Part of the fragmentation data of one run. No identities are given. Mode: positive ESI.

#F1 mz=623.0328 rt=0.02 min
331.954 = 16% | 393.970 = 24% | 413.976 = 14% | 415.975 = 15% | 455.987 = 20% | 475.993 = 24% | 477.991 = 38% | 540.006 = 100% | 558.018 = 33% | 623.032 = 95%

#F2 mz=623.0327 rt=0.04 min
393.969 = 19% | 413.975 = 14% | 415.971 = 14% | 455.991 = 20% | 475.993 = 21% | 477.989 = 35% | 540.006 = 100% | 541.009 = 11% | 558.017 = 31% | 623.032 = 89%

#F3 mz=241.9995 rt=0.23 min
153.012 = 24% | 162.996 = 65% | 163.997 = 17% | 164.993 = 20% | 190.988 = 81% | 191.991 = 21% | 192.988 = 20% | 218.984 = 100% | 219.986 = 34% | 220.983 = 23%

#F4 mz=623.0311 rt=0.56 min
331.954 = 13% | 393.971 = 22% | 413.980 = 16% | 455.986 = 22% | 475.991 = 24% | 477.991 = 41% | 540.006 = 100% | 541.012 = 12% | 558.019 = 33% | 623.033 = 87%

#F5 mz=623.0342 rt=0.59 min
393.969 = 25% | 413.975 = 16% | 415.969 = 14% | 455.988 = 16% | 475.992 = 26% | 477.989 = 41% | 540.007 = 100% | 541.007 = 13% | 558.018 = 34% | 623.033 = 89%

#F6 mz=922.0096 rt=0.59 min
245.051 = 5% | 670.803 = 5% | 674.909 = 5% | 922.015 = 100%

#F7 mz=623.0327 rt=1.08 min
331.954 = 11% | 393.969 = 21% | 413.978 = 13% | 415.972 = 15% | 455.988 = 17% | 475.994 = 27% | 477.990 = 42% | 540.006 = 93% | 558.018 = 32% | 623.033 = 100%

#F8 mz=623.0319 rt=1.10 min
331.952 = 15% | 393.968 = 25% | 413.977 = 17% | 415.974 = 17% | 455.990 = 23% | 475.993 = 24% | 477.990 = 42% | 540.006 = 100% | 558.016 = 30% | 623.031 = 99%

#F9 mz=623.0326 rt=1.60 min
331.954 = 15% | 393.972 = 24% | 413.972 = 16% | 415.974 = 16% | 455.986 = 20% | 475.995 = 23% | 477.989 = 44% | 540.007 = 100% | 558.017 = 32% | 623.030 = 88%

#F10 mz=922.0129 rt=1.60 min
303.137 = 5% | 469.932 = 8% | 542.181 = 5% | 550.986 = 6% | 598.831 = 5% | 697.991 = 6% | 922.013 = 100%

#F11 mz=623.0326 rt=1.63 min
393.969 = 21% | 413.978 = 16% | 415.975 = 13% | 455.989 = 23% | 475.993 = 23% | 477.986 = 35% | 540.008 = 100% | 541.006 = 13% | 558.020 = 36% | 623.031 = 95%

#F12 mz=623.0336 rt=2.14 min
393.971 = 23% | 413.976 = 12% | 415.970 = 14% | 455.987 = 19% | 475.992 = 21% | 477.989 = 38% | 540.007 = 90% | 541.013 = 12% | 558.016 = 28% | 623.032 = 100%

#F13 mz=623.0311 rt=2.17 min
393.968 = 23% | 413.975 = 14% | 415.971 = 16% | 455.986 = 20% | 475.996 = 24% | 477.987 = 42% | 540.006 = 97% | 541.010 = 13% | 558.018 = 33% | 623.033 = 100%

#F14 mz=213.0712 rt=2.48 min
134.060 = 6% | 138.994 = 7% | 140.050 = 19% | 149.072 = 7% | 167.063 = 19% | 169.085 = 6% | 185.036 = 15% | 185.071 = 100% | 186.073 = 28% | 187.082 = 5%

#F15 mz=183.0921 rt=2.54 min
115.033 = 6% | 115.055 = 10% | 119.060 = 5% | 128.058 = 11% | 129.073 = 7% | 131.970 = 7% | 168.069 = 35% | 169.077 = 11% | 183.094 = 100%

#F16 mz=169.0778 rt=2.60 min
115.027 = 4% | 115.054 = 15% | 134.065 = 3% | 140.052 = 6% | 142.051 = 6% | 142.069 = 8% | 143.056 = 2% | 169.076 = 100%

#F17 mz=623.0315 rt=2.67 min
393.970 = 24% | 413.976 = 14% | 415.971 = 14% | 455.985 = 21% | 475.992 = 20% | 477.991 = 38% | 540.007 = 100% | 541.009 = 13% | 558.019 = 34% | 623.034 = 88%

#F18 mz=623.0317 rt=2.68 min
331.953 = 14% | 393.970 = 23% | 413.977 = 19% | 415.971 = 13% | 455.987 = 23% | 475.995 = 24% | 477.989 = 35% | 540.005 = 100% | 558.017 = 35% | 623.031 = 89%

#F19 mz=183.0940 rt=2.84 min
98.982 = 2% | 115.057 = 17% | 116.065 = 2% | 124.068 = 2% | 141.061 = 4% | 142.064 = 8% | 148.954 = 2% | 168.066 = 4% | 181.066 = 2% | 183.093 = 100%

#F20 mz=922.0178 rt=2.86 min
149.023 = 5% | 622.004 = 9% | 622.040 = 8% | 728.244 = 5% | 738.023 = 6% | 922.007 = 100%

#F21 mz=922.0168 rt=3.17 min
172.115 = 7% | 294.141 = 6% | 299.135 = 53% | 301.137 = 9% | 506.821 = 6% | 643.994 = 6% | 644.029 = 9% | 645.007 = 7% | 789.991 = 8% | 922.016 = 100%

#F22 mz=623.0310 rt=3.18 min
331.953 = 18% | 393.970 = 22% | 413.976 = 16% | 415.969 = 17% | 455.983 = 19% | 475.994 = 25% | 477.988 = 42% | 540.005 = 100% | 558.015 = 37% | 623.031 = 87%

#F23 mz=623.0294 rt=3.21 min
393.970 = 23% | 413.973 = 14% | 415.969 = 14% | 455.983 = 20% | 475.993 = 23% | 477.989 = 39% | 540.007 = 100% | 541.003 = 13% | 558.015 = 35% | 623.031 = 98%

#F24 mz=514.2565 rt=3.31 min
114.093 = 43% | 126.022 = 5% | 142.091 = 14% | 148.077 = 42% | 190.089 = 17% | 208.098 = 100% | 209.099 = 19% | 279.172 = 16%

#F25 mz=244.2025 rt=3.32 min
95.090 = 13% | 107.050 = 27% | 121.067 = 36% | 122.072 = 12% | 138.129 = 12% | 169.133 = 29% | 194.166 = 49% | 201.076 = 13% | 212.177 = 100% | 213.172 = 16%

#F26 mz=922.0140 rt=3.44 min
304.110 = 7% | 532.219 = 6% | 561.282 = 5% | 577.224 = 7% | 593.260 = 6% | 622.175 = 8% | 643.999 = 6% | 697.257 = 7% | 922.016 = 100%

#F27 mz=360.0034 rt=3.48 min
124.113 = 15% | 168.101 = 25% | 287.150 = 14% | 287.176 = 25% | 303.166 = 35% | 315.167 = 100% | 316.174 = 30% | 317.143 = 18% | 333.171 = 42% | 358.166 = 16%

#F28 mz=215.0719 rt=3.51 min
121.030 = 100% | 121.077 = 7% | 122.028 = 5% | 139.088 = 5% | 145.068 = 5% | 199.089 = 5% | 215.075 = 10%

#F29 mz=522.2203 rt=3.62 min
102.095 = 20% | 136.077 = 31% | 178.089 = 31% | 246.075 = 50% | 247.078 = 12% | 283.131 = 12% | 357.142 = 100% | 358.142 = 10% | 375.147 = 14% | 522.213 = 54%

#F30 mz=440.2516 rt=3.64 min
114.069 = 12% | 114.093 = 56% | 115.100 = 14% | 119.073 = 9% | 123.061 = 8% | 134.098 = 100% | 135.102 = 16% | 142.081 = 8% | 279.167 = 18% | 438.252 = 8%

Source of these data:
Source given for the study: animalia
MS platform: maXis
Preparation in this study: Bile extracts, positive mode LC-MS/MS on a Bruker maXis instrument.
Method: positive mode LC-MS/MS, maXis
Material: bile
Study: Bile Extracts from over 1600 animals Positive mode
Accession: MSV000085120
